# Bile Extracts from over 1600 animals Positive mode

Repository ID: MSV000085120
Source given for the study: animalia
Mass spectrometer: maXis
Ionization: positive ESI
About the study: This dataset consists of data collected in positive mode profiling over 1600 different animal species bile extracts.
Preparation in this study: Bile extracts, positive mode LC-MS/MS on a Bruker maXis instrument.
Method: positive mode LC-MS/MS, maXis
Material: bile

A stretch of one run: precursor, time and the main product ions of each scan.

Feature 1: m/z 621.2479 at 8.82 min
226.9486 (248)
257.1089 (254)
393.9612 (289)
415.9746 (174)
475.9900 (408)
477.9867 (446)
540.0012 (1000)
541.0090 (186)
558.0142 (325)
619.1158 (187)

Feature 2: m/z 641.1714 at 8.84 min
200.9515 (244)
216.9236 (107)
226.9495 (103)
301.1389 (257)
302.1373 (78)
315.1182 (60)
638.1297 (81)
638.2085 (59)
639.1577 (262)
641.1687 (1000)

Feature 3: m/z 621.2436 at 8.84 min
216.9232 (333)
393.9699 (327)
455.9857 (225)
475.9986 (361)
477.9809 (340)
540.0098 (841)
558.0175 (323)
618.6304 (222)
619.1826 (261)
621.2443 (1000)

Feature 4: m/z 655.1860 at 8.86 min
158.9676 (70)
200.9538 (92)
216.9227 (86)
226.9420 (89)
244.9739 (62)
327.0736 (80)
652.1932 (88)
653.1747 (360)
653.2676 (109)
655.1919 (1000)

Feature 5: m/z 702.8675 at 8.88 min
158.9663 (160)
184.0721 (667)
200.9532 (158)
216.9263 (114)
226.9508 (1000)
294.9282 (126)
362.9213 (297)
699.1968 (133)
700.1948 (109)
701.2165 (302)

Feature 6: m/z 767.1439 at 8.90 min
158.9670 (85)
184.0755 (44)
200.9558 (93)
216.9272 (124)
226.9511 (353)
362.9285 (86)
489.2959 (47)
765.2368 (45)
765.4188 (77)
767.1375 (1000)

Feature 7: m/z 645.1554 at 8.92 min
158.9645 (73)
200.9510 (91)
264.2614 (59)
301.1446 (77)
315.1222 (49)
617.1075 (169)
618.0884 (90)
619.1313 (56)
643.1724 (89)
645.1515 (1000)

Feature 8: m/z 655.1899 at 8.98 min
158.9666 (14)
200.9552 (16)
216.9225 (40)
226.9330 (11)
226.9550 (19)
244.9776 (17)
653.1284 (18)
653.1755 (26)
653.2457 (17)
655.1901 (1000)

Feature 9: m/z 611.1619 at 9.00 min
158.9639 (9)
200.9516 (111)
216.9236 (7)
226.9512 (13)
245.0765 (10)
283.2601 (17)
299.0672 (8)
336.9177 (8)
609.2147 (6)
611.1608 (1000)

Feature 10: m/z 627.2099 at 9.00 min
158.9683 (28)
200.9491 (22)
216.9235 (52)
226.9512 (62)
301.1374 (1000)
302.1415 (158)
349.0079 (22)
349.0558 (145)
350.0536 (28)
625.1553 (21)

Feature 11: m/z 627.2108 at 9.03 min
158.9675 (49)
216.9185 (49)
226.9490 (43)
301.1385 (1000)
302.1418 (187)
303.1534 (30)
349.0544 (130)
350.0518 (37)
625.1477 (36)
625.2056 (40)

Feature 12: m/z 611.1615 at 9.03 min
135.0043 (40)
200.9514 (427)
216.9260 (41)
245.0773 (40)
608.3732 (39)
608.4221 (38)
608.5114 (107)
609.1927 (46)
609.5223 (42)
611.1573 (1000)
